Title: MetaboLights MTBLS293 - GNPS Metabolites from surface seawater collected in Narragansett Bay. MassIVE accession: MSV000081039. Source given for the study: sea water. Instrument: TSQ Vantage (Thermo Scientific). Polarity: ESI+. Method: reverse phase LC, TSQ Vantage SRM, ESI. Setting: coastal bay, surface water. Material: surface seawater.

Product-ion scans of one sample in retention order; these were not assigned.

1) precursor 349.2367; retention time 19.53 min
|Ion m/z|Relative|
|---|---|
|128.9997|314|
|145.0359|392|
|159.0470|1125|
|161.1331|317|
|169.0698|377|
|171.0785|415|
|173.0293|2031|
|183.1877|360|
|187.0258|307|
|197.1895|519|
|201.0163|334|
|215.1788|1280|
|229.1758|1172|
|239.1388|4973|
|257.1024|9418|
|275.2289|508|
|299.2397|397|
|313.2315|445|
|331.1528|9999|

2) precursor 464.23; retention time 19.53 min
|Ion m/z|Relative|
|---|---|
|192.8191|2146|
|198.1046|4331|
|216.1286|2651|
|266.9840|5175|
|268.1688|2272|
|360.2430|2136|
|372.8325|3095|
|383.2472|3867|
|387.4260|2441|
|389.2117|3098|
|391.1882|4318|
|394.2848|3955|
|401.9848|2223|
|429.1247|3608|
|433.3244|6782|
|434.3033|2306|
|444.3401|2414|
|445.4441|6396|
|446.3563|9999|
|447.2460|3589|
|454.1990|6767|
|455.3214|5048|

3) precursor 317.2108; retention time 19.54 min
|Ion m/z|Relative|
|---|---|
|189.1501|314|
|204.1364|374|
|216.1301|544|
|230.1257|355|
|240.0292|388|
|254.2354|640|
|264.2753|1088|
|272.0187|779|
|282.2066|2392|
|300.1723|9999|

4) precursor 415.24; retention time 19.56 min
|Ion m/z|Relative|
|---|---|
|119.0747|6850|
|221.2178|778|
|245.0554|2156|
|295.1607|3567|
|299.1916|3032|
|301.2606|1020|
|313.3409|635|
|317.3325|939|
|323.1630|776|
|327.0744|625|
|345.1128|5478|
|365.2022|1553|
|367.3205|879|
|369.2730|765|
|377.2571|732|
|383.3786|1321|
|385.2072|3676|
|396.0160|746|
|396.7124|764|
|397.2208|9999|
|398.2847|1189|
|406.2539|622|

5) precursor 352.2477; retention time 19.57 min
|Ion m/z|Relative|
|---|---|
|153.0376|308|
|203.0680|340|
|279.1736|432|
|282.2354|793|
|299.2369|657|
|300.2393|2663|
|306.8269|373|
|317.2254|1078|
|318.1006|9999|
|335.2367|4648|

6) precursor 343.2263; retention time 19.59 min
|Ion m/z|Relative|
|---|---|
|195.0341|483|
|209.1249|320|
|211.2444|634|
|213.1093|688|
|225.1214|392|
|227.2106|468|
|229.2123|732|
|231.1425|846|
|237.0901|564|
|238.9935|337|
|241.1691|396|
|243.2374|331|
|251.1162|348|
|255.1375|839|
|265.1510|539|
|269.2378|329|
|283.1530|411|
|289.1863|1174|
|307.1202|1763|
|325.1880|9999|

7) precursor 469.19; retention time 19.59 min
|Ion m/z|Relative|
|---|---|
|171.0505|1329|
|173.1397|1471|
|183.1778|1094|
|201.2197|1932|
|213.0272|4348|
|215.1247|9999|
|233.1888|2174|
|295.2225|1131|
|307.2333|4960|
|341.1030|2225|
|354.8831|1704|
|369.1717|1404|
|371.1871|3103|
|395.3036|1588|
|405.3859|1111|
|415.3343|5205|
|423.1748|1859|
|432.3940|2307|
|433.2248|6445|
|437.0482|1553|
|450.2045|1266|
|451.1512|5649|

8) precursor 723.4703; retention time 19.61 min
|Ion m/z|Relative|
|---|---|
|309.2166|464|
|343.1578|2287|
|497.2808|1131|
|509.1844|1891|
|521.4233|1703|
|561.1667|334|
|566.7911|617|
|615.1973|1479|
|625.0064|1521|
|627.9526|598|
|635.4287|1955|
|687.4450|831|
|688.6063|2001|
|691.4678|1957|
|705.1295|9999|

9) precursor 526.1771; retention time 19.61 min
|Ion m/z|Relative|
|---|---|
|173.1535|1979|
|194.8632|1493|
|246.9466|1843|
|256.0328|2484|
|281.0300|1311|
|285.2464|2485|
|298.2631|2925|
|338.2646|2771|
|376.9830|3552|
|383.2811|3186|
|384.3718|1930|
|400.0406|2124|
|436.9333|3955|
|444.7852|5991|
|461.8250|3230|
|469.0990|5668|
|477.4300|7392|
|485.0037|9999|
|488.0940|2372|
|494.0970|8583|
|506.9924|9418|
|508.2583|8852|

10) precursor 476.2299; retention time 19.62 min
|Ion m/z|Relative|
|---|---|
|217.1130|4371|
|229.1992|4926|
|301.3209|2639|
|308.1220|2602|
|325.3131|3372|
|334.9793|6007|
|346.0858|4167|
|358.3123|9278|
|359.3567|7181|
|362.9015|2762|
|371.4338|9371|
|396.2836|2517|
|411.1516|4295|
|414.3188|2702|
|431.2398|4937|
|433.2147|9092|
|440.0601|3244|
|443.1154|3500|
|448.1249|7864|
|457.1507|6264|
|458.1746|9999|
|459.2075|4260|

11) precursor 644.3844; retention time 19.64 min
|Ion m/z|Relative|
|---|---|
|287.1879|2942|
|303.0767|9999|
|351.3200|1471|
|383.3686|2295|
|392.1978|735|
|447.1919|3300|
|463.3111|1123|
|464.8613|790|
|476.2628|1267|
|501.4286|1069|
|528.1190|1040|
|544.2921|892|
|546.0607|1506|
|549.0761|1849|
|562.8226|1810|
|573.1743|2261|
|591.3763|1977|
|598.3063|2141|
|601.8445|2776|
|609.5124|3269|
|617.3698|1501|
|626.1157|3293|

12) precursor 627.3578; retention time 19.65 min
|Ion m/z|Relative|
|---|---|
|297.1199|1692|
|319.2062|1496|
|323.9262|3032|
|332.9160|2223|
|357.1972|2956|
|361.4109|3484|
|401.3239|1440|
|453.1755|3069|
|491.1803|3762|
|504.0765|1706|
|514.5296|1813|
|524.9858|2939|
|529.2816|1656|
|568.3562|2654|
|580.9676|9999|
|582.1408|2405|
|583.4688|3640|
|589.3647|1583|
|594.7447|1571|
|606.2945|3662|
|608.9781|6113|
|609.5648|4787|

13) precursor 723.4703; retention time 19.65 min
|Ion m/z|Relative|
|---|---|
|274.0887|1810|
|329.1371|861|
|337.0568|4077|
|381.4464|1029|
|461.4167|355|
|512.4197|1545|
|567.2372|2262|
|614.2979|611|
|625.3334|342|
|678.4205|3139|
|679.0148|1594|
|706.0204|9999|
|706.5692|1976|
|707.6522|1359|

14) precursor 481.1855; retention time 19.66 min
|Ion m/z|Relative|
|---|---|
|150.9616|1898|
|238.1344|1407|
|284.9850|1712|
|288.9066|1168|
|318.9179|1263|
|323.3858|1051|
|327.2285|1290|
|337.0486|1905|
|383.3177|9999|
|400.1718|1326|
|401.3307|5136|
|402.0518|1039|
|403.1165|2849|
|419.2983|2300|
|423.3278|1167|
|433.4037|1930|
|435.0253|3308|
|443.9725|1306|
|445.0996|2795|
|449.2702|2236|
|461.8115|2325|
|463.1035|9765|

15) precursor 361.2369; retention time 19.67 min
|Ion m/z|Relative|
|---|---|
|157.1366|329|
|161.1540|439|
|187.0687|414|
|193.1572|426|
|197.0762|439|
|200.0023|439|
|211.2437|439|
|215.1299|408|
|231.1361|322|
|237.2566|718|
|265.2925|500|
|287.2219|483|
|289.2563|1544|
|303.1709|438|
|307.1769|2729|
|316.1795|560|
|318.2636|345|
|325.1580|8671|
|342.1984|353|
|342.7103|1061|
|343.2649|9999|

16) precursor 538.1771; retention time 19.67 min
|Ion m/z|Relative|
|---|---|
|203.1710|2026|
|236.1423|1964|
|255.0399|945|
|274.2142|2876|
|277.1167|736|
|333.2865|756|
|340.1128|820|
|377.2248|2044|
|381.2832|4138|
|396.9471|864|
|412.2425|4484|
|441.9497|1174|
|452.6667|1141|
|456.4211|1698|
|457.1997|712|
|475.2856|746|
|490.9967|1556|
|493.2951|9999|
|503.0552|710|
|509.5471|1118|
|519.2615|1291|
|520.9751|4475|

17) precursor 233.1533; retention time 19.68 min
|Ion m/z|Relative|
|---|---|
|80.9670|575|
|90.9947|552|
|95.0053|667|
|116.9867|552|
|119.0516|977|
|120.9696|1571|
|145.1429|534|
|146.9944|704|
|149.0437|1300|
|151.1525|487|
|159.0511|2846|
|170.8791|795|
|173.0871|2422|
|187.1331|2019|
|189.1263|867|
|191.0879|9535|
|197.1146|701|
|201.0705|475|
|212.2347|943|
|215.0658|9999|
|216.0513|570|
|220.9245|462|

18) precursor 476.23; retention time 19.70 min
|Ion m/z|Relative|
|---|---|
|268.1457|1970|
|272.0777|3203|
|299.2220|2895|
|335.3124|2851|
|361.2225|5288|
|363.2042|1874|
|364.8426|2480|
|374.3460|2292|
|379.1261|6147|
|381.0679|1676|
|385.4727|3598|
|397.0607|6811|
|417.3223|2859|
|419.0163|2861|
|431.2578|9999|
|435.9950|3955|
|441.0011|6703|
|442.4508|1765|
|445.1024|2270|
|458.2979|8813|
|459.2516|6401|
|460.0860|2612|

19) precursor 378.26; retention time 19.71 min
|Ion m/z|Relative|
|---|---|
|144.9675|1075|
|154.9581|338|
|185.2065|483|
|201.1715|842|
|221.2741|314|
|223.2549|451|
|237.0330|335|
|249.2712|1150|
|269.2441|922|
|275.2656|361|
|276.8923|309|
|289.0849|652|
|297.2751|343|
|307.3607|1343|
|315.1332|658|
|325.1736|2376|
|333.3133|590|
|336.9497|934|
|343.1357|4013|
|360.2841|4013|
|361.1590|9999|
|362.4040|319|

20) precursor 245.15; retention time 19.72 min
|Ion m/z|Relative|
|---|---|
|116.9387|338|
|128.9891|499|
|131.0721|721|
|142.9982|954|
|145.0121|518|
|147.0460|507|
|149.1208|353|
|157.1767|436|
|159.0925|586|
|161.1486|574|
|167.0978|657|
|171.1459|524|
|180.9941|567|
|183.1602|1273|
|185.0682|3510|
|187.0795|1338|
|199.1549|2522|
|203.0724|812|
|209.0992|5781|
|216.9957|583|
|227.0923|9999|

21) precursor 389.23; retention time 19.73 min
|Ion m/z|Relative|
|---|---|
|185.1841|879|
|187.1334|417|
|189.0714|521|
|222.0371|596|
|229.0892|489|
|238.1652|480|
|273.1986|715|
|279.1601|1174|
|287.0187|492|
|291.0789|631|
|309.1760|597|
|313.3048|425|
|319.0963|9999|
|328.7770|835|
|342.9625|621|
|347.3785|828|
|348.4065|435|
|350.2221|620|
|353.0069|465|
|371.1846|5444|
|372.3850|1152|
|381.1667|431|

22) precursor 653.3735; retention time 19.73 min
|Ion m/z|Relative|
|---|---|
|217.1489|3911|
|309.6905|8334|
|326.0412|4509|
|373.1528|3828|
|381.2831|1537|
|421.0446|2256|
|427.3421|3039|
|485.3192|4565|
|515.4451|1783|
|539.1581|2514|
|553.2181|3794|
|570.5637|6513|
|571.5317|2270|
|578.9605|5620|
|585.3913|4475|
|589.1224|2632|
|593.4636|1608|
|599.1792|5185|
|606.9321|7319|
|621.4717|3474|
|634.6151|8778|
|635.1593|9999|

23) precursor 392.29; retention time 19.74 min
|Ion m/z|Relative|
|---|---|
|148.9774|9999|
|150.0122|5068|
|167.0336|2915|
|167.8869|1391|
|225.0749|436|
|233.2578|383|
|261.9966|1315|
|267.1833|307|
|279.0795|1629|
|280.0834|2333|
|287.1505|389|
|306.1393|380|
|328.8881|880|
|347.2229|995|
|356.3864|303|
|360.1805|543|
|362.2971|352|
|374.1863|995|
|383.2309|576|

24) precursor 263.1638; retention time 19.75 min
|Ion m/z|Relative|
|---|---|
|107.0161|640|
|109.8715|564|
|134.9896|738|
|148.0888|1344|
|150.1452|721|
|160.0976|740|
|161.0374|765|
|162.1174|1157|
|163.0435|797|
|164.0379|514|
|178.0346|970|
|180.9412|559|
|181.9474|928|
|186.1300|589|
|200.1616|1267|
|203.9559|1005|
|210.1810|1915|
|218.2033|671|
|228.1112|3037|
|246.1579|9999|
|247.2245|521|
|249.2067|662|

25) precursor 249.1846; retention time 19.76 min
|Ion m/z|Relative|
|---|---|
|93.0079|415|
|107.0411|636|
|121.0386|1461|
|133.1384|2004|
|135.0327|3352|
|147.1552|2300|
|149.1011|973|
|157.1746|563|
|160.9249|615|
|163.0388|571|
|167.0409|1243|
|170.9208|483|
|174.9632|756|
|179.1363|673|
|185.0569|688|
|189.1325|2585|
|193.0883|1380|
|203.1567|3037|
|205.0724|469|
|207.0400|703|
|213.0656|5468|
|231.1203|9999|

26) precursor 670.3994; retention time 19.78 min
|Ion m/z|Relative|
|---|---|
|311.2880|3235|
|313.1010|2333|
|329.4064|9394|
|339.2842|638|
|375.4413|440|
|419.2805|848|
|473.3215|6215|
|503.0833|334|
|511.1235|876|
|515.4993|954|
|534.1938|692|
|554.6641|2351|
|556.0342|1188|
|572.1431|1450|
|583.7209|1832|
|610.6139|611|
|629.0319|675|
|633.4600|673|
|635.1072|9999|
|638.5969|977|
|652.2375|4289|
|652.8961|8959|

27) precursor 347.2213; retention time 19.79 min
|Ion m/z|Relative|
|---|---|
|117.0629|1942|
|118.9790|1704|
|129.1210|1822|
|131.0247|2654|
|146.9907|2379|
|156.9708|2477|
|159.0183|1793|
|171.0524|2866|
|173.2047|2269|
|175.0627|6093|
|181.1006|2095|
|183.0401|6547|
|195.1078|1991|
|199.0845|4196|
|201.1262|6664|
|217.1647|5649|
|237.1774|6791|
|255.1633|9999|
|265.0576|2575|
|273.1103|4145|
|281.1796|9975|
|329.1157|4035|

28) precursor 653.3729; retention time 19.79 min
|Ion m/z|Relative|
|---|---|
|330.1307|1960|
|369.2278|5639|
|440.1774|3562|
|473.3806|2268|
|474.1677|3327|
|501.6983|2383|
|548.2883|3208|
|550.1930|1732|
|556.2450|2204|
|586.0371|4035|
|592.6688|9179|
|601.4035|6025|
|607.6990|4348|
|612.8878|4152|
|614.0231|7123|
|616.4399|9999|
|617.3979|3589|
|619.0723|2566|
|626.2318|3552|
|627.0991|3291|
|636.4304|7431|
|637.3777|1721|

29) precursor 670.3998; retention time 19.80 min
|Ion m/z|Relative|
|---|---|
|301.1740|1699|
|313.2876|774|
|329.3072|6181|
|330.0726|4997|
|330.9331|1775|
|361.3064|1265|
|386.8441|1211|
|446.2330|1152|
|473.2678|1273|
|474.4182|4299|
|490.9146|1548|
|492.0687|1045|
|535.4223|980|
|539.2031|960|
|547.3257|5566|
|578.9557|759|
|634.8204|2077|
|636.3275|4343|
|639.1741|1210|
|653.2809|9999|
|653.8688|1302|
|654.9881|1515|

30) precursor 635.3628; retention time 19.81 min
|Ion m/z|Relative|
|---|---|
|233.2352|307|
|237.2166|524|
|271.0800|447|
|279.1535|306|
|311.2163|6537|
|321.2479|483|
|327.2514|532|
|345.2532|1380|
|363.1730|768|
|381.3281|453|
|395.2982|348|
|401.3304|724|
|407.2578|457|
|419.2737|5288|
|437.1748|6186|
|455.2488|9999|
|473.2436|1688|
|599.0172|517|
|617.3572|426|

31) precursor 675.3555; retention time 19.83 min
|Ion m/z|Relative|
|---|---|
|365.1572|576|
|513.2681|9999|
|514.3453|2605|

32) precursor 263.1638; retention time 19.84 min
|Ion m/z|Relative|
|---|---|
|80.9166|394|
|108.9699|1101|
|120.9511|576|
|130.8769|345|
|134.9391|1243|
|136.9834|377|
|146.9881|1443|
|149.0462|343|
|160.9836|1316|
|163.0553|734|
|177.1217|351|
|181.0286|812|
|183.0495|313|
|184.9848|692|
|199.0426|1647|
|203.0578|372|
|209.1360|823|
|217.0299|740|
|221.0801|407|
|227.1112|3039|
|231.0967|350|
|245.1068|9999|

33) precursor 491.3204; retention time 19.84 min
|Ion m/z|Relative|
|---|---|
|273.0422|1413|
|302.9310|792|
|329.3546|417|
|346.0714|350|
|347.2062|1147|
|348.2368|485|
|351.3541|579|
|371.0615|9999|
|393.3313|438|
|396.4862|313|
|401.1844|312|
|411.2610|501|
|433.0800|402|
|454.9236|588|
|463.2795|316|
|473.2637|1516|

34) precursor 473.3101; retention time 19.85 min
|Ion m/z|Relative|
|---|---|
|183.0657|367|
|201.0258|531|
|219.1499|913|
|236.2390|341|
|237.2542|1343|
|255.2174|336|
|303.2761|485|
|311.2365|9999|
|317.3473|389|
|327.2694|704|
|329.2800|442|
|339.2708|361|
|345.2436|1572|
|346.0706|738|
|353.2178|356|
|363.2112|575|
|381.2351|619|
|395.2157|353|
|401.1929|427|
|419.2191|3672|
|437.2991|2788|
|455.1714|3977|

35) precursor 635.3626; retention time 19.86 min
|Ion m/z|Relative|
|---|---|
|311.2522|3684|
|312.2255|4106|
|322.3738|300|
|346.2667|1104|
|354.3907|346|
|363.8217|439|
|382.2593|814|
|402.2238|331|
|419.2724|1429|
|420.3381|3064|
|437.2670|1993|
|438.2884|2766|
|455.2485|3711|
|456.2618|9999|
|473.4331|323|
|474.2089|1570|
|617.4989|354|

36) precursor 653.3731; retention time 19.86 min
|Ion m/z|Relative|
|---|---|
|237.0332|362|
|280.9373|1788|
|322.1695|1520|
|323.1316|2727|
|327.1161|1468|
|373.1458|2472|
|387.1592|1428|
|397.2820|2069|
|410.9601|666|
|429.1929|802|
|475.5520|782|
|492.4562|1306|
|510.8799|528|
|553.0919|1637|
|559.3605|818|
|566.7279|2556|
|575.6073|599|
|593.2397|1813|
|618.9573|1140|
|636.9575|9999|

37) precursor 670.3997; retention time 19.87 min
|Ion m/z|Relative|
|---|---|
|346.1751|5795|
|346.8220|1743|
|510.4634|1839|
|591.2684|9999|
|591.8237|1916|
|654.7712|471|

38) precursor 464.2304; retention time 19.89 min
|Ion m/z|Relative|
|---|---|
|211.0103|1459|
|250.9820|1824|
|268.0437|9257|
|287.1956|1882|
|295.1039|1606|
|296.1028|3686|
|299.2007|8276|
|317.2025|1514|
|346.3447|4357|
|348.8764|5082|
|365.9263|9999|
|366.7820|1983|
|384.0134|3100|
|394.1806|1424|
|400.3681|5239|
|416.9297|1904|
|427.2379|1405|
|429.2716|1831|
|431.0781|1805|
|445.2228|4172|
|445.9903|4108|
|446.8023|3476|

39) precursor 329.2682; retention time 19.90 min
|Ion m/z|Relative|
|---|---|
|134.9978|328|
|163.0671|502|
|171.0208|355|
|219.1096|3247|
|237.1036|9511|
|250.9643|655|
|252.8871|1794|
|255.0535|5185|
|284.0439|323|
|293.2007|412|
|297.1447|476|
|311.1859|9999|

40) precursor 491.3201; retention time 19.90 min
|Ion m/z|Relative|
|---|---|
|273.2297|1334|
|274.1034|1356|
|295.2148|503|
|304.9058|399|
|372.2304|9999|
|378.3426|526|
|393.2871|330|
|401.2330|464|
|404.7565|699|
|406.1982|304|
|410.0100|407|
|411.5049|460|
|421.1680|318|
|429.3454|1033|
|447.1464|315|
|473.9220|407|
|475.0073|797|
|482.5608|773|

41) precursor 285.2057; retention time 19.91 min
|Ion m/z|Relative|
|---|---|
|108.9439|2641|
|155.0418|712|
|203.1351|1427|
|221.1055|1388|
|239.1471|9999|
|267.1509|2467|

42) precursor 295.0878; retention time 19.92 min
|Ion m/z|Relative|
|---|---|
|201.0157|9999|
|216.9815|2010|
|219.0489|318|
|235.0274|367|
|277.0923|384|

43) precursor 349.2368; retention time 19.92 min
|Ion m/z|Relative|
|---|---|
|173.0086|303|
|181.1419|324|
|189.0766|402|
|193.0759|433|
|194.9836|744|
|199.1436|301|
|211.0721|308|
|215.0677|387|
|229.1543|390|
|239.1651|1583|
|257.1526|2549|
|271.1069|482|
|281.2319|1472|
|295.2641|466|
|299.1083|4419|
|313.1935|1411|
|317.1417|2195|
|331.1229|9999|

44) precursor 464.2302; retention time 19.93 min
|Ion m/z|Relative|
|---|---|
|170.9000|3032|
|205.2552|1754|
|263.3010|1636|
|269.0726|1555|
|283.1310|1736|
|295.0210|2494|
|300.1168|6928|
|321.0206|2458|
|323.4021|1289|
|329.4103|1825|
|331.3384|1636|
|346.3265|2754|
|350.0568|1697|
|366.8079|2500|
|371.2836|1196|
|385.3075|1701|
|423.9955|1943|
|429.3099|1476|
|437.2168|1495|
|447.0464|9999|
|447.8987|5722|
|455.4301|2315|

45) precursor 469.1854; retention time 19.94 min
|Ion m/z|Relative|
|---|---|
|227.2388|326|
|249.2141|328|
|273.0102|1756|
|306.2357|841|
|306.9951|1044|
|323.1300|442|
|333.0973|389|
|346.1895|623|
|355.1852|467|
|361.0087|556|
|371.3154|9999|
|377.3119|541|
|389.3180|5136|
|405.3495|745|
|415.2966|807|
|422.8691|404|
|431.3045|449|
|432.0716|311|
|433.3241|344|
|439.3149|315|
|450.3181|336|
|451.0327|2325|

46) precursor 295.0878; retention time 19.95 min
|Ion m/z|Relative|
|---|---|
|201.0533|9999|
|202.0125|2517|
|216.9820|1970|
|217.9501|521|
|235.0539|345|

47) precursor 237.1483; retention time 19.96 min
|Ion m/z|Relative|
|---|---|
|121.0149|314|
|123.0647|470|
|139.1440|317|
|156.9667|468|
|159.1591|668|
|172.9017|863|
|181.0502|415|
|183.1244|1567|
|187.0291|330|
|195.2015|773|
|201.0929|3176|
|209.0627|630|
|219.1229|9999|

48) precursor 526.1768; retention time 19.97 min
|Ion m/z|Relative|
|---|---|
|235.0822|579|
|301.1770|692|
|317.0766|518|
|323.2892|1629|
|333.2694|829|
|335.1793|662|
|345.1683|488|
|345.7222|1182|
|353.1940|491|
|381.2562|721|
|393.2166|1271|
|395.0640|1236|
|413.2781|464|
|414.6583|1111|
|427.2386|576|
|445.3102|682|
|462.2899|487|
|485.1331|9999|
|489.9452|498|
|507.6587|1306|
|508.2269|780|
|517.1890|698|

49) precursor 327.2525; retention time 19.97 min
|Ion m/z|Relative|
|---|---|
|155.0909|410|
|217.1076|2398|
|219.1761|327|
|235.1613|3691|
|237.0795|1017|
|250.9718|2676|
|253.0695|328|
|273.1423|360|
|291.1590|3684|
|309.1812|9999|

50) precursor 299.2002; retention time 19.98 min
|Ion m/z|Relative|
|---|---|
|128.9706|448|
|131.0483|400|
|157.0891|668|
|169.1383|513|
|171.0809|1032|
|183.1880|676|
|185.1078|1388|
|195.0189|438|
|197.0769|900|
|199.0461|1413|
|211.0176|724|
|221.1765|618|
|225.1552|581|
|229.1284|1152|
|239.2601|2077|
|243.0941|920|
|253.1641|1462|
|257.2094|460|
|263.1218|3244|
|271.1602|381|
|281.1434|9999|
|299.1973|462|

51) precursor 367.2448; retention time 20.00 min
|Ion m/z|Relative|
|---|---|
|191.0078|687|
|193.1715|547|
|206.9989|513|
|225.2191|842|
|233.2223|572|
|249.2285|761|
|285.0698|520|
|293.2115|969|
|299.2219|2081|
|304.1856|452|
|314.7372|488|
|317.0618|3349|
|317.7014|546|
|321.0307|2218|
|323.1736|1200|
|331.3413|3737|
|335.1199|1837|
|336.3396|529|
|339.3108|593|
|343.8855|643|
|349.1690|9999|
|350.1659|2951|

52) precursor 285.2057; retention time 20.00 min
|Ion m/z|Relative|
|---|---|
|108.9182|1374|
|109.9300|918|
|156.0724|378|
|204.1230|1034|
|222.1286|1217|
|239.1598|1247|
|240.1308|9999|
|250.1293|364|
|268.0966|1518|

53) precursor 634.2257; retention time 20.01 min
|Ion m/z|Relative|
|---|---|
|227.2491|9999|
|294.7317|4821|
|313.1107|1853|
|327.0939|5937|
|355.2112|1621|
|392.3332|3632|
|425.2428|3518|
|456.5378|3962|
|458.1961|5947|
|489.0331|3003|
|492.1601|7743|
|495.1922|2015|
|561.3654|2800|
|591.1177|2320|
|598.1816|6933|
|599.0057|5112|
|601.2034|5112|
|603.1133|4118|

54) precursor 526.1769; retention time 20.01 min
|Ion m/z|Relative|
|---|---|
|253.1554|1809|
|254.9925|1819|
|343.1679|1363|
|355.2007|3569|
|357.0707|1498|
|388.9195|3315|
|398.9129|1821|
|401.2078|4506|
|414.9446|5478|
|421.0845|2715|
|427.7391|1691|
|429.1317|9999|
|445.4174|1833|
|457.2531|2010|
|466.8216|1376|
|483.1783|1673|
|484.9836|4231|
|489.3819|3403|
|491.3033|2910|
|495.1465|2397|
|499.2632|1671|
|509.3756|7123|

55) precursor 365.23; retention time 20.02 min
|Ion m/z|Relative|
|---|---|
|199.1844|403|
|239.1289|317|
|255.1551|390|
|259.0882|315|
|265.2509|325|
|266.1513|300|
|273.2723|585|
|277.1621|400|
|278.2977|345|
|291.2285|678|
|293.1216|688|
|319.2149|377|
|323.3103|302|
|323.8206|601|
|329.1215|565|
|333.2128|518|
|346.2562|1998|
|347.2102|9999|
|355.0734|862|
|355.8951|1141|

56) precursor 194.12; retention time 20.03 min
|Ion m/z|Relative|
|---|---|
|152.9104|937|
|166.0187|9999|
|179.0114|1844|

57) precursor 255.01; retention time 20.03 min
|Ion m/z|Relative|
|---|---|
|87.8862|9999|
|105.1344|450|
|132.9855|2917|
|134.9441|914|
|149.0264|958|
|157.1039|446|
|159.1726|341|
|169.0958|499|
|173.1642|533|
|195.0949|733|
|197.0388|1931|
|198.8987|991|
|205.1695|564|
|211.0492|1341|
|212.1490|1055|
|213.1263|2610|
|222.0202|358|
|227.2179|555|
|236.0587|585|
|237.1242|5048|
|240.1170|471|

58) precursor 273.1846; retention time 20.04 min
|Ion m/z|Relative|
|---|---|
|122.0684|413|
|132.9876|3835|
|134.0155|4397|
|149.0038|368|
|160.1175|422|
|161.9580|332|
|167.0451|1791|
|167.9547|4885|
|190.1088|378|
|196.1026|680|
|200.0615|375|
|213.1379|475|
|214.1058|1946|
|215.1704|451|
|216.0566|850|
|218.1361|768|
|228.1063|2201|
|229.0196|1636|
|232.2169|1610|
|238.2395|1654|
|256.1746|9999|
|257.2954|698|

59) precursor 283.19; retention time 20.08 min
|Ion m/z|Relative|
|---|---|
|95.0973|586|
|97.0749|513|
|106.9469|2165|
|112.8983|934|
|117.0476|301|
|124.9219|4262|
|133.9138|351|
|135.0466|987|
|137.0686|1141|
|152.8997|1678|
|154.9176|3432|
|163.1449|463|
|169.0651|1662|
|177.1118|311|
|201.1161|1233|
|210.2617|445|
|211.0947|333|
|219.1801|1323|
|222.9887|456|
|237.1300|5273|
|247.0725|1256|
|265.1445|9999|

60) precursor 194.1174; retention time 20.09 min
|Ion m/z|Relative|
|---|---|
|153.9098|392|
|166.0108|9999|
|167.0941|3933|
|179.0571|1822|
|180.0425|752|

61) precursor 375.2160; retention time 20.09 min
|Ion m/z|Relative|
|---|---|
|169.1267|386|
|172.0574|1052|
|209.0174|326|
|229.0890|522|
|231.1741|1835|
|245.2326|1191|
|247.1041|632|
|254.9752|731|
|257.2862|380|
|273.1186|1395|
|281.3134|570|
|285.2469|565|
|307.3148|1044|
|315.1336|381|
|321.1418|1171|
|329.1104|1411|
|332.6945|327|
|339.1661|6044|
|342.7163|388|
|356.1853|411|
|357.1651|9999|
|360.2384|314|

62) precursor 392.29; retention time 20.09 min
|Ion m/z|Relative|
|---|---|
|148.9678|9999|
|149.9124|4794|
|167.0892|1700|
|168.0436|503|
|212.2333|361|
|261.8692|374|
|278.9209|2138|
|279.9931|2367|
|329.1080|440|
|356.2474|534|
|374.2693|664|

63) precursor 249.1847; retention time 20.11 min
|Ion m/z|Relative|
|---|---|
|92.9495|562|
|94.9797|627|
|107.0128|838|
|120.9892|1254|
|133.0228|1382|
|135.0120|2502|
|145.0762|539|
|147.0730|2519|
|149.0633|1874|
|156.9919|543|
|161.1440|1053|
|167.1499|575|
|171.0453|514|
|175.0536|901|
|179.1573|645|
|187.1156|514|
|189.0544|3039|
|193.1788|1432|
|203.0759|2593|
|207.1171|955|
|213.1481|6215|
|231.1449|9999|
